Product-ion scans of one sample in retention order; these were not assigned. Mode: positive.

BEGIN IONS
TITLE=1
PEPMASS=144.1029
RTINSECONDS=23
98.971 107
100.079 103
144.105 999
END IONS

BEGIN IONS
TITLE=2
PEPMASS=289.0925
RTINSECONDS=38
162.013 103
168.961 83
172.038 178
175.990 95
183.040 99
185.048 154
186.026 190
203.053 115
206.929 83
223.034 95
226.910 122
237.910 95
242.050 83
245.081 91
246.981 122
265.901 79
278.991 103
289.088 999
END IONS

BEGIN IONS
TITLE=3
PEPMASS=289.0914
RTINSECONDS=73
153.019 514
159.049 828
192.913 628
209.954 657
215.044 799
217.091 742
241.038 599
243.011 599
243.045 685
246.992 771
247.034 714
249.007 714
261.090 856
271.087 599
281.909 742
285.015 999
285.710 913
286.200 514
END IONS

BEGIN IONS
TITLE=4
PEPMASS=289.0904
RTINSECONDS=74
84.044 76
98.976 63
132.958 63
145.034 55
158.016 52
180.960 50
191.029 50
213.160 60
224.947 34
229.168 63
243.048 68
247.028 60
248.079 55
265.015 52
279.281 42
285.061 42
286.074 71
289.090 999
END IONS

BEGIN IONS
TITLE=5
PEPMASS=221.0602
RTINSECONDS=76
125.974 60
129.100 42
132.961 33
133.967 53
136.942 47
143.994 47
148.026 41
159.968 36
161.008 38
162.004 41
163.943 48
177.980 39
186.092 158
193.010 41
197.013 36
205.947 50
214.931 42
221.061 999
END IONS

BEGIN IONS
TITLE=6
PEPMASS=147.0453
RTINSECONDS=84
84.959 79
119.035 79
119.045 88
130.907 59
131.927 109
138.065 92
147.045 999
END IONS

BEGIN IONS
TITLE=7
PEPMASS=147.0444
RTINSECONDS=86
91.049 84
119.049 77
122.037 60
123.966 124
128.938 67
130.009 60
134.039 74
143.974 63
147.045 999
END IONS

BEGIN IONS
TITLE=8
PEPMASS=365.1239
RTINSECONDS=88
104.072 99
119.047 72
124.954 67
147.046 78
157.133 62
162.074 54
177.057 104
211.011 78
232.975 72
280.145 67
282.095 62
283.150 59
338.046 75
339.039 75
340.928 64
347.998 72
363.100 80
365.123 999
END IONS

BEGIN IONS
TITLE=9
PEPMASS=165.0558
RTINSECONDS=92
119.050 53
124.993 38
126.967 34
127.043 44
140.062 42
143.996 32
144.958 30
145.049 53
147.046 999
148.043 76
149.120 38
154.042 63
163.043 42
165.056 607
END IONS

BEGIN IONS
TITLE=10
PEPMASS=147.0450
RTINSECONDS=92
91.057 85
105.009 55
113.976 69
117.021 115
119.045 115
147.047 999
END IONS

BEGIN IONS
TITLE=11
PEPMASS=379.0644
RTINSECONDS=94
147.045 303
148.049 73
204.938 73
218.117 79
233.008 79
233.031 212
241.040 64
249.042 61
272.012 100
283.993 76
330.208 67
342.803 70
357.055 54
358.009 64
360.006 67
377.101 73
377.196 58
379.067 999
END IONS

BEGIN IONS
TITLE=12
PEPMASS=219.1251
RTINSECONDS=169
87.082 79
99.042 143
99.079 107
101.057 99
109.063 127
127.052 75
127.077 270
128.084 159
134.991 119
141.092 773
169.087 151
187.098 999
195.970 95
196.928 115
END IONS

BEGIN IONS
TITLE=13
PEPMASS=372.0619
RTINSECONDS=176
119.047 154
147.045 999
148.049 104
149.051 36
169.024 95
170.996 114
189.007 118
190.006 45
207.019 159
208.037 40
229.034 417
281.018 52
299.028 60
302.099 43
327.053 41
337.061 38
343.030 41
361.044 112
END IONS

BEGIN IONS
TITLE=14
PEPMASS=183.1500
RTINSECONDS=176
85.064 47
114.958 65
130.964 54
141.961 160
147.974 52
150.158 57
156.140 999
157.097 78
159.973 292
183.152 577
END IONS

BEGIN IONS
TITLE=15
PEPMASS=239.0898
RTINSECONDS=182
85.030 80
147.045 148
151.997 47
168.955 72
177.011 52
203.195 49
210.988 70
211.016 47
215.025 52
236.064 83
237.012 83
239.087 999
END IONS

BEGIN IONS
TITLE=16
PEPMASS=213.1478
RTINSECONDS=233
102.969 101
127.986 95
129.000 105
131.030 111
143.998 179
157.050 95
157.070 111
158.978 98
161.928 88
168.986 135
176.039 111
177.958 111
188.035 95
188.119 95
189.047 118
200.099 115
201.102 88
213.145 999
END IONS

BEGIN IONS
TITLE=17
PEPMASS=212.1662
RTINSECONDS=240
127.958 88
147.940 59
153.129 56
154.969 62
158.984 97
164.869 85
170.988 56
172.959 139
173.993 65
178.074 82
184.077 80
186.005 109
190.018 80
190.113 94
191.094 103
199.120 74
208.960 71
212.166 999
END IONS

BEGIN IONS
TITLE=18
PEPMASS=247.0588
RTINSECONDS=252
101.002 629
106.087 999
229.043 814
END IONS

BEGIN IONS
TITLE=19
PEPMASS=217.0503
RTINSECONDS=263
133.970 16
153.934 18
161.051 15
171.945 26
173.024 27
174.028 79
175.046 50
194.943 21
202.026 236
203.029 34
204.060 30
213.001 11
215.013 18
217.052 999
END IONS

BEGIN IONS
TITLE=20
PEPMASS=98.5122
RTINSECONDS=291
79.017 533
87.012 682
88.025 366
90.943 466
95.010 549
96.009 999
END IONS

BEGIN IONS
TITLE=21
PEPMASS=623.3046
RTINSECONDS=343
80.949 97
230.927 68
323.147 999
324.152 68
324.187 61
325.134 74
381.038 64
387.770 48
440.923 90
459.916 55
464.865 71
496.938 61
516.345 68
555.017 90
575.229 55
578.972 84
584.740 77
620.243 100
END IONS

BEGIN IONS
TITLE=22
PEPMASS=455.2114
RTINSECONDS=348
147.087 116
212.151 101
241.014 116
243.113 142
248.065 120
267.173 101
313.139 120
374.170 105
376.018 116
377.085 101
389.015 101
393.208 101
403.025 109
409.224 146
411.219 318
416.413 105
424.022 127
455.205 999
END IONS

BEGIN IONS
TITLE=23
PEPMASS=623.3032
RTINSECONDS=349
146.989 40
162.970 49
193.062 28
207.019 30
241.940 40
312.938 34
323.102 40
323.147 999
324.155 124
326.377 47
353.860 55
384.914 45
385.118 38
395.971 45
420.120 40
539.312 49
558.008 62
621.403 66
END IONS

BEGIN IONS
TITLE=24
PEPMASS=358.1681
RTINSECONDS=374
86.060 22
97.104 26
110.014 24
120.027 29
131.001 62
140.020 26
156.038 94
159.116 38
165.049 26
187.007 23
237.065 31
266.900 29
277.140 98
279.233 22
293.052 29
333.169 28
354.246 25
358.168 999
END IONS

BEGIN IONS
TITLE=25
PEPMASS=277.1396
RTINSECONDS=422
81.071 156
93.067 76
97.082 141
131.003 80
189.004 107
193.004 84
196.114 88
198.930 72
235.068 53
248.139 99
277.140 999
END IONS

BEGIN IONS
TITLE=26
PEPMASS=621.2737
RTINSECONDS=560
429.219 41
444.867 51
446.216 60
447.207 50
448.220 80
461.199 124
474.200 167
475.213 50
475.249 50
519.251 59
520.242 64
521.262 50
547.239 195
549.244 86
593.270 84
594.293 43
619.264 63
621.273 999
END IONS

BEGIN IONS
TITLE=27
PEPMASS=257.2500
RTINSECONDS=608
83.087 104
86.102 54
103.072 59
111.117 68
125.954 61
131.109 79
135.121 77
149.129 74
153.122 61
173.151 63
199.082 54
212.145 61
215.137 65
221.142 133
236.155 72
250.166 61
250.875 54
257.248 999
END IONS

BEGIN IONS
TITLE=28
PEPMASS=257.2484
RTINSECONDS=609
85.099 182
89.062 117
97.103 79
103.074 166
117.090 182
163.146 76
164.999 93
173.155 90
191.173 84
194.141 112
205.153 95
205.190 98
205.806 84
223.836 82
233.891 79
245.163 82
254.163 87
257.250 999
END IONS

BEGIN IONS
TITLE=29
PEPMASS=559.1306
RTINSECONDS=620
151.980 57
203.078 37
297.082 33
301.870 48
344.879 35
345.877 39
357.055 35
358.891 46
373.102 48
391.786 39
422.135 61
422.508 33
428.173 46
443.871 61
459.200 39
507.104 28
538.758 33
559.132 999
END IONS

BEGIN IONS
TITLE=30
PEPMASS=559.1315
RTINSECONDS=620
207.052 13
209.035 12
223.072 29
224.068 13
299.078 23
300.064 17
301.873 13
337.094 20
343.906 22
355.077 12
356.069 20
372.090 26
373.099 35
376.897 13
477.983 13
486.865 12
544.483 27
559.132 999
END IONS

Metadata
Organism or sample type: Citrus medica
Acquired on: maXis 4G
Material: leaf
Extract: ethanol
Strain: Citron
Title: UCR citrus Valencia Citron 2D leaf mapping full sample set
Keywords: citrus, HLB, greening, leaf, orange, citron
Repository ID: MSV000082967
